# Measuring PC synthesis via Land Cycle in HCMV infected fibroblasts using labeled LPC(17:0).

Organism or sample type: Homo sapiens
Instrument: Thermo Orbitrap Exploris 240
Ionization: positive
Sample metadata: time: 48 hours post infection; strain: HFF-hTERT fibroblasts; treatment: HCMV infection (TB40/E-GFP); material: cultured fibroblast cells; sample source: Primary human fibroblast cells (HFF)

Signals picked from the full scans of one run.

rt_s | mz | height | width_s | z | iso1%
1075 | 359.0285 | 2.9e4 | 4 | - | -
1075 | 481.3735 | 2.4e4 | 5 | - | -
1076 | 799.4029 | 3.2e4 | 52 | - | -
1076 | 540.3312 | 2.7e4 | 9 | - | -
1076 | 335.2792 | 5.8e4 | 328 | - | -
1076 | 499.1834 | 5.4e4 | 114 | - | -
1076 | 352.3057 | 3.7e4 | 15 | - | -
1076 | 534.3423 | 3.6e4 | 18 | - | -
1076 | 763.4612 | 3.2e4 | 11 | - | -
1076 | 455.3775 | 2.9e4 | 9 | - | -
1076 | 559.4242 | 2.4e4 | 5 | - | -
1077 | 503.4137 | 5.6e4 | 60 | - | -
1077 | 426.3426 | 5.2e4 | 7 | - | -
1077 | 517.3351 | 3.5e4 | 14 | - | -
1077 | 517.1421 | 3.5e4 | 37 | - | -
1077 | 217.1071 | 2.9e4 | 14 | - | -
1077 | 593.4660 | 2.8e4 | 16 | - | -
1077 | 577.1993 | 2.8e4 | 5 | - | -
1079 | 930.8475 | 2.6e4 | 13 | - | -
1079 | 520.3274 | 2.7e4 | 36 | - | -
1079 | 226.1802 | 2.6e4 | 15 | - | -
1079 | 880.8300 | 2.6e4 | 7 | - | -
1079 | 285.1539 | 2.4e4 | 5 | - | -
1080 | 705.5192 | 2.6e4 | 15 | - | -
1080 | 455.2042 | 2.5e4 | 5 | - | -
1081 | 439.1260 | 4.0e4 | 81 | - | -
1081 | 236.1726 | 3.7e4 | 12 | - | -
1081 | 673.6075 | 3.6e4 | 21 | - | -
1081 | 852.7989 | 2.5e4 | 18 | - | -
1081 | 379.3052 | 2.5e4 | 6 | - | -
1081 | 568.2493 | 2.5e4 | 6 | - | -
1081 | 908.7762 | 2.4e4 | 5 | - | -
1081 | 769.7113 | 2.4e4 | 6 | - | -
1081 | 474.3214 | 4.8e4 | 36 | - | -
1081 | 786.4942 | 4.0e4 | 37 | - | -
1081 | 464.3006 | 3.8e4 | 78 | - | -
1081 | 904.7454 | 3.2e4 | 9 | - | -
1081 | 415.2726 | 3.2e4 | 7 | - | -
1081 | 461.2894 | 3.1e4 | 25 | - | -
1081 | 643.3462 | 3.0e4 | 9 | - | -
1081 | 685.4358 | 2.9e4 | 37 | - | -
1081 | 838.7861 | 2.7e4 | 8 | - | -
1081 | 940.8303 | 2.7e4 | 7 | - | -
1081 | 665.5693 | 2.4e4 | 7 | - | -
1082 | 686.6192 | 2.5e4 | 8 | - | -
1082 | 515.3983 | 2.4e4 | 11 | - | -
1082 | 427.3689 | 2.4e4 | 29 | - | -
1083 | 514.3527 | 2.8e4 | 23 | - | -
1084 | 465.2676 | 5.2e4 | 57 | - | -
1084 | 445.2695 | 4.9e4 | 7 | - | -
1084 | 438.3788 | 4.0e4 | 61 | - | -
1084 | 366.3214 | 3.1e4 | 28 | - | -
1084 | 947.8828 | 3.0e4 | 14 | - | -
1084 | 383.1737 | 2.7e4 | 6 | - | -
1084 | 420.2650 | 2.5e4 | 7 | - | -
1084 | 533.3668 | 2.4e4 | 11 | - | -
1084 | 443.2309 | 5.8e4 | 137 | - | -
1084 | 454.2278 | 5.8e4 | 45 | - | -
1084 | 413.1932 | 5.6e4 | 84 | - | -
1084 | 455.1677 | 5.6e4 | 171 | - | -
1084 | 646.4734 | 5.2e4 | 51 | - | -
1084 | 585.4836 | 4.5e4 | 37 | - | -
1084 | 505.1986 | 4.0e4 | 114 | - | -
1084 | 613.5152 | 3.7e4 | 22 | - | -
1084 | 321.2636 | 3.3e4 | 62 | - | -
1084 | 284.1411 | 3.2e4 | 13 | - | -
1084 | 647.2984 | 2.9e4 | 6 | - | -
1084 | 511.2804 | 2.8e4 | 21 | - | -
1084 | 908.8617 | 2.7e4 | 4 | - | -
1084 | 534.4515 | 2.6e4 | 4 | - | -
1084 | 468.3893 | 2.6e4 | 8 | - | -
1084 | 547.1834 | 2.5e4 | 8 | - | -
1085 | 544.4568 | 3.6e4 | 42 | - | -
1085 | 457.1986 | 3.4e4 | 43 | - | -
1085 | 748.5417 | 3.1e4 | 33 | - | -
1085 | 512.3370 | 3.0e4 | 60 | - | -
1085 | 489.3403 | 2.9e4 | 13 | - | -
1085 | 752.4008 | 2.5e4 | 10 | - | -
1085 | 217.1071 | 2.5e4 | 4 | - | -
1086 | 507.3511 | 3.3e4 | 86 | - | -
1086 | 313.2737 | 2.6e4 | 11 | - | -
1087 | 450.2125 | 2.9e4 | 11 | - | -
1087 | 502.3165 | 2.8e4 | 6 | - | -
1087 | 359.3155 | 2.4e4 | 4 | - | -
1087 | 679.3670 | 2.4e4 | 4 | - | -
1087 | 879.8196 | 4.1e4 | 47 | - | -
1088 | 505.3270 | 4.2e4 | 7 | - | -
1088 | 508.1921 | 2.7e4 | 4 | - | -
1088 | 542.1141 | 2.4e4 | 6 | - | -
1089 | 614.4843 | 4.0e4 | 12 | - | -
1089 | 838.7857 | 3.3e4 | 9 | - | -
1089 | 281.0511 | 2.8e4 | 14 | - | -
1089 | 408.2381 | 3.7e4 | 21 | - | -
1089 | 744.4473 | 3.5e4 | 37 | - | -
1089 | 559.4246 | 3.1e4 | 4 | - | -
1089 | 468.1685 | 3.0e4 | 46 | - | -
1089 | 908.7764 | 3.0e4 | 11 | - | -
1089 | 665.5695 | 2.5e4 | 5 | - | -
1090 | 538.3159 | 2.9e4 | 8 | - | -
1090 | 658.5099 | 2.4e4 | 3 | - | -
1090 | 794.4482 | 2.4e4 | 13 | - | -
1091 | 627.2348 | 3.9e4 | 8 | - | -
1091 | 966.8485 | 3.0e4 | 13 | - | -
1091 | 489.3034 | 3.0e4 | 17 | - | -
1091 | 493.2579 | 3.6e4 | 97 | - | -
1092 | 721.4141 | 2.5e4 | 13 | - | -
1093 | 256.0460 | 2.8e4 | 8 | - | -
1093 | 906.7605 | 2.8e4 | 9 | - | -
1093 | 261.1485 | 2.6e4 | 7 | - | -
1093 | 880.7450 | 2.4e4 | 8 | - | -
1094 | 904.7451 | 3.3e4 | 6 | - | -
1094 | 310.3105 | 2.6e4 | 6 | - | -
1094 | 379.1308 | 2.6e4 | 16 | - | -
1094 | 497.2789 | 2.6e4 | 5 | - | -
1094 | 441.3614 | 2.4e4 | 6 | - | -
1094 | 291.2529 | 2.4e4 | 9 | - | -
1095 | 979.8523 | 3.1e4 | 10 | - | -
1095 | 824.7700 | 2.7e4 | 14 | - | -
1096 | 908.2585 | 3.5e4 | 85 | - | -
1096 | 600.4678 | 2.7e4 | 3 | - | -
1097 | 596.3946 | 2.6e4 | 3 | - | -
1098 | 522.3696 | 4.2e4 | 37 | - | -
1098 | 575.3195 | 3.0e4 | 13 | - | -
1098 | 486.2759 | 3.9e4 | 17 | - | -
1098 | 236.1726 | 2.6e4 | 6 | - | -
1098 | 467.3577 | 2.5e4 | 17 | - | -
1099 | 415.2115 | 5.1e4 | 37 | - | -
1099 | 918.8478 | 3.0e4 | 20 | - | -
1099 | 685.4355 | 2.9e4 | 8 | - | -
1099 | 525.1238 | 2.9e4 | 21 | - | -
1099 | 796.7393 | 2.7e4 | 4 | - | -
1100 | 614.1807 | 3.1e4 | 14 | - | -
1100 | 540.4470 | 2.4e4 | 3 | - | -
1100 | 359.0283 | 2.4e4 | 11 | - | -
1101 | 463.2802 | 4.3e4 | 42 | - | -
1101 | 360.3238 | 3.8e4 | 9 | - | -
1101 | 895.7580 | 3.2e4 | 18 | - | -
1101 | 645.5761 | 2.6e4 | 8 | - | -
1101 | 784.7300 | 2.6e4 | 8 | - | -
1101 | 641.5470 | 2.6e4 | 26 | - | -
1101 | 757.3566 | 4.9e4 | 18 | - | -
1101 | 536.3370 | 3.8e4 | 35 | - | -
1101 | 574.4103 | 3.1e4 | 25 | - | -
1101 | 882.7605 | 2.8e4 | 11 | - | -
1101 | 508.1920 | 2.6e4 | 9 | - | -
1101 | 955.8526 | 2.5e4 | 6 | - | -
1102 | 752.4012 | 3.6e4 | 23 | - | -
1102 | 673.6079 | 3.2e4 | 19 | - | -
1102 | 870.7547 | 3.0e4 | 18 | - | -
1102 | 290.2691 | 2.7e4 | 4 | - | -
1102 | 763.4613 | 2.7e4 | 4 | - | -
1102 | 794.4476 | 2.6e4 | 7 | - | -
1103 | 690.4998 | 3.4e4 | 63 | - | -
1103 | 429.2401 | 3.2e4 | 23 | - | -
1103 | 979.8525 | 3.0e4 | 5 | - | -
1103 | 602.5263 | 2.7e4 | 6 | - | -
1103 | 647.2983 | 2.7e4 | 12 | - | -
1103 | 769.7119 | 2.4e4 | 8 | - | -
1104 | 766.5809 | 4.8e4 | 35 | - | -
1104 | 550.2173 | 4.4e4 | 156 | - | -
1104 | 613.5152 | 3.9e4 | 12 | - | -
1104 | 904.7454 | 3.5e4 | 9 | - | -
1104 | 973.8986 | 3.4e4 | 8 | - | -
1104 | 681.4838 | 3.2e4 | 14 | - | -
1104 | 689.1987 | 2.9e4 | 9 | - | -
1104 | 954.8478 | 2.8e4 | 25 | - | -
1104 | 722.5279 | 2.7e4 | 6 | - | -
1104 | 518.2227 | 2.7e4 | 10 | - | -
1104 | 945.8671 | 2.6e4 | 16 | - | -
1104 | 313.2737 | 2.6e4 | 14 | - | -
1104 | 379.1307 | 2.4e4 | 6 | - | -
1104 | 281.0511 | 2.4e4 | 8 | - | -
1105 | 509.4564 | 2.7e4 | 18 | - | -
1105 | 230.2478 | 2.7e4 | 4 | - | -
1105 | 614.4844 | 3.7e4 | 6 | - | -
1105 | 437.3240 | 3.2e4 | 8 | - | -
1106 | 970.8786 | 3.8e4 | 63 | - | -
1106 | 461.2894 | 2.9e4 | 13 | - | -
1106 | 534.3424 | 3.4e4 | 35 | - | -
1106 | 507.3146 | 2.6e4 | 6 | - | -
1107 | 836.2378 | 3.0e4 | 6 | - | -
1107 | 659.4134 | 2.4e4 | 5 | - | -
1108 | 541.4467 | 2.7e4 | 12 | - | -
1108 | 496.4204 | 2.6e4 | 6 | - | -
1108 | 685.4359 | 3.0e4 | 27 | - | -
1108 | 216.9228 | 2.9e4 | 13 | - | -
1109 | 660.3531 | 5.4e4 | 67 | 1 | 44
1109 | 966.8487 | 2.6e4 | 18 | - | -
1109 | 279.2488 | 2.6e4 | 8 | - | -
1109 | 542.1139 | 2.4e4 | 4 | - | -
1110 | 614.1807 | 2.6e4 | 9 | - | -
1110 | 516.4620 | 3.0e4 | 4 | - | -
1110 | 721.4143 | 2.9e4 | 17 | - | -
1110 | 359.3713 | 2.9e4 | 13 | - | -
1110 | 217.1071 | 2.4e4 | 6 | - | -
1111 | 415.2725 | 3.2e4 | 34 | - | -
1111 | 902.7293 | 3.1e4 | 34 | - | -
1111 | 352.3057 | 3.0e4 | 45 | - | -
1111 | 671.1274 | 2.8e4 | 14 | - | -
1111 | 936.8920 | 2.6e4 | 7 | - | -
